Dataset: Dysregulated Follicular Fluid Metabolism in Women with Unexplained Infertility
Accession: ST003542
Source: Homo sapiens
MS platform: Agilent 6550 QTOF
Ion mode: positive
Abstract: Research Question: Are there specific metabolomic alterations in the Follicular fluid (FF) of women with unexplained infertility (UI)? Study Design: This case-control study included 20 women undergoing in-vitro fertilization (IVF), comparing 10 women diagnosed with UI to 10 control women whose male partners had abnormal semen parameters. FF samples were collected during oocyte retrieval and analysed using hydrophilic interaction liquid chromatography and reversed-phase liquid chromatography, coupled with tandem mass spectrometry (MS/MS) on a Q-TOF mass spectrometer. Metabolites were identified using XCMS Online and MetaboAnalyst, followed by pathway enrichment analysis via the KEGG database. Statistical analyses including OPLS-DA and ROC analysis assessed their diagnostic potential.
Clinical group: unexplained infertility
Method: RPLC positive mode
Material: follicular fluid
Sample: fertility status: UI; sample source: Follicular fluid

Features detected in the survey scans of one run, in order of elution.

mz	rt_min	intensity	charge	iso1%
196.0699	20.46	4.3e2	-	-
255.0459	20.46	4.2e2	-	-
133.9274	20.46	4.1e2	-	-
201.1016	20.46	3.6e2	-	-
360.7015	20.46	3.5e2	-	-
195.0993	20.47	6.6e2	-	-
137.1318	20.47	4.6e2	-	-
245.0990	20.47	4.4e2	-	-
231.0828	20.47	4.3e2	-	-
176.1006	20.47	3.9e2	-	-
140.0688	20.47	3.8e2	-	-
267.0763	20.47	3.4e2	-	-
156.0999	20.47	3.3e2	-	-
120.0885	20.51	7.9e2	-	-
146.0624	20.51	7.1e2	-	-
127.5555	20.51	5.9e2	-	-
227.0755	20.51	5.8e2	-	-
345.1684	20.51	3.0e2	-	-
189.9906	20.54	6.0e2	-	-
392.2847	20.54	4.0e2	-	-
191.0803	20.56	4.6e2	-	-
199.9996	20.56	3.7e2	-	-
134.8859	20.56	3.4e2	-	-
418.6597	20.56	3.0e2	-	-
151.0379	20.58	6.1e2	-	-
146.0596	20.61	6.6e2	-	-
192.9281	20.61	4.5e2	-	-
173.9978	20.61	3.2e2	-	-
233.1141	20.61	2.5e2	-	-
134.0605	20.62	5.1e2	-	-
293.2423	20.62	3.9e2	-	-
268.0046	20.62	3.8e2	-	-
198.1216	20.62	3.1e2	-	-
145.0670	20.64	7.4e2	-	-
192.8439	20.64	5.0e2	-	-
147.1155	20.64	3.1e2	-	-
544.5879	20.64	2.6e2	-	-
162.0521	20.66	9.3e2	-	-
198.0931	20.66	3.8e2	-	-
163.0730	20.67	7.7e2	-	-
241.0465	20.67	5.5e2	-	-
218.0220	20.67	4.9e2	-	-
221.1135	20.67	4.0e2	-	-
484.6319	20.67	3.7e2	-	-
162.0648	20.69	6.2e2	-	-
167.0690	20.69	5.8e2	-	-
109.0284	20.69	5.3e2	-	-
166.0850	20.69	5.2e2	-	-
196.8631	20.69	4.4e2	-	-
126.0654	20.69	3.8e2	-	-
201.0719	20.69	3.8e2	-	-
385.3433	20.69	3.5e2	-	-
214.0863	20.69	3.1e2	-	-
112.9677	20.69	3.0e2	-	-
127.0364	20.73	1.4e3	-	-
107.5436	20.73	4.9e2	-	-
102.0540	20.73	4.8e2	-	-
206.9852	20.73	4.4e2	-	-
193.0473	20.73	4.2e2	-	-
136.0424	20.73	4.0e2	-	-
223.0612	20.73	3.2e2	-	-
120.1001	20.75	4.6e2	-	-
160.0956	20.75	3.3e2	-	-
209.1151	20.76	3.6e2	-	-
156.0332	20.76	2.4e2	-	-
248.8050	20.79	4.7e2	-	-
143.1057	20.79	4.4e2	-	-
147.0435	20.81	1.3e3	-	-
137.0679	20.81	1.1e3	-	-
145.0682	20.81	9.7e2	-	-
149.0693	20.81	9.0e2	-	-
155.1064	20.81	5.5e2	-	-
236.0678	20.81	2.6e2	-	-
171.0608	20.83	5.4e2	-	-
129.0540	20.83	4.5e2	-	-
156.1372	20.83	4.3e2	-	-
124.0822	20.83	3.9e2	-	-
376.2576	20.83	3.7e2	-	-
418.6598	20.83	2.9e2	-	-
129.1012	20.84	5.4e2	-	-
151.0420	20.84	4.2e2	-	-
221.1145	20.84	3.5e2	-	-
133.9728	20.84	3.5e2	-	-
197.0695	20.84	3.5e2	-	-
205.0847	20.84	3.2e2	-	-
384.3313	20.84	2.9e2	-	-
370.7127	20.84	2.9e2	-	-
147.0532	20.86	1.2e3	-	-
145.0394	20.86	5.1e2	-	-
265.0598	20.86	4.3e2	-	-
199.9999	20.86	3.6e2	-	-
149.0640	20.88	1.1e3	-	-
181.1212	20.88	4.5e2	-	-
158.1529	20.88	4.4e2	-	-
218.0218	20.88	4.4e2	-	-
199.0947	20.88	3.8e2	-	-
165.0501	20.88	3.8e2	-	-
251.1990	20.88	3.5e2	-	-
201.1023	20.88	3.3e2	-	-
141.9580	20.91	4.6e2	-	-
175.0748	20.91	3.7e2	-	-
191.1055	20.91	2.6e2	-	-
123.0432	20.93	7.3e2	-	-
223.0920	20.93	3.0e2	-	-
174.0556	20.96	5.8e2	-	-
162.0556	21.00	6.0e2	-	-
181.0833	21.00	5.9e2	-	-
174.1119	21.00	4.3e2	-	-
134.8859	21.00	4.0e2	-	-
101.0591	21.00	3.5e2	-	-
313.2717	21.01	4.5e2	-	-
182.0784	21.01	3.4e2	-	-
163.0729	21.03	6.9e2	-	-
231.0834	21.03	4.5e2	-	-
244.1034	21.03	3.9e2	-	-
267.0782	21.03	3.3e2	-	-
268.0039	21.03	3.2e2	-	-
165.0636	21.05	5.3e2	-	-
124.0757	21.05	4.3e2	-	-
265.2505	21.05	4.3e2	-	-
197.0775	21.05	4.2e2	-	-
109.0280	21.05	3.8e2	-	-
205.0474	21.05	3.8e2	-	-
434.8559	21.05	3.8e2	-	-
112.9765	21.06	4.5e2	-	-
149.1313	21.06	4.3e2	-	-
207.0992	21.08	6.4e2	-	-
101.0193	21.08	5.2e2	-	-
130.1586	21.08	5.0e2	-	-
171.0589	21.08	4.8e2	-	-
136.0434	21.08	4.3e2	-	-
207.0788	21.08	4.2e2	-	-
370.7137	21.08	3.5e2	-	-
191.9400	21.08	3.5e2	-	-
145.0734	21.11	5.2e2	-	-
151.0490	21.11	4.4e2	-	-
211.0910	21.11	4.1e2	-	-
142.9826	21.11	3.1e2	-	-
163.0366	21.13	9.9e2	-	-
181.1211	21.13	4.2e2	-	-
237.1465	21.13	3.9e2	-	-
147.0443	21.14	1.3e3	-	-
162.0543	21.14	8.1e2	-	-
163.1112	21.14	4.6e2	-	-
360.7010	21.14	4.4e2	-	-
137.0659	21.17	9.6e2	-	-
182.0156	21.17	4.6e2	-	-
153.0553	21.19	6.7e2	-	-
118.0656	21.19	4.9e2	-	-
199.9993	21.19	4.1e2	-	-
161.0690	21.19	3.4e2	-	-
208.9545	21.19	3.3e2	-	-
267.0797	21.19	3.2e2	-	-
199.0452	21.19	3.0e2	-	-
144.0425	21.21	7.0e2	-	-
137.0413	21.21	5.6e2	-	-
237.0621	21.21	5.2e2	-	-
202.1787	21.21	5.2e2	-	-
161.0378	21.21	4.5e2	-	-
198.1223	21.21	4.0e2	-	-
193.0484	21.21	3.8e2	-	-
149.0686	21.22	9.2e2	-	-
240.0829	21.22	4.2e2	-	-
385.3436	21.22	3.2e2	-	-
420.6567	21.22	2.9e2	-	-
144.0640	21.24	5.2e2	-	-
139.9875	21.24	4.2e2	-	-
147.1154	21.24	3.6e2	-	-
140.0335	21.24	3.5e2	-	-
120.0905	21.26	7.6e2	-	-
148.0406	21.26	6.0e2	-	-
153.0592	21.26	5.5e2	-	-
112.9690	21.26	4.7e2	-	-
206.9857	21.26	3.3e2	-	-
129.0677	21.26	3.1e2	-	-
223.0923	21.26	3.0e2	-	-
310.0743	21.27	4.0e2	-	-
191.9402	21.27	3.2e2	-	-
168.0492	21.27	3.0e2	-	-
125.0966	21.31	9.6e2	-	-
145.0666	21.31	6.8e2	-	-
241.0489	21.31	5.2e2	-	-
102.9475	21.31	3.2e2	-	-
136.9650	21.31	3.0e2	-	-
215.0872	21.32	6.1e2	-	-
244.1036	21.32	3.8e2	-	-
257.0608	21.32	3.2e2	-	-
119.1050	21.36	1.9e3	-	-
225.1098	21.36	5.5e2	-	-
259.0560	21.36	4.0e2	-	-
253.2138	21.36	2.8e2	-	-
165.0545	21.39	5.5e2	-	-
189.9707	21.39	4.9e2	-	-
146.9940	21.39	4.6e2	-	-
200.0009	21.39	3.5e2	-	-
258.8170	21.39	3.2e2	-	-
125.0592	21.41	8.9e2	-	-
103.0538	21.41	5.5e2	-	-
233.0786	21.41	4.3e2	-	-
482.6351	21.41	3.3e2	-	-
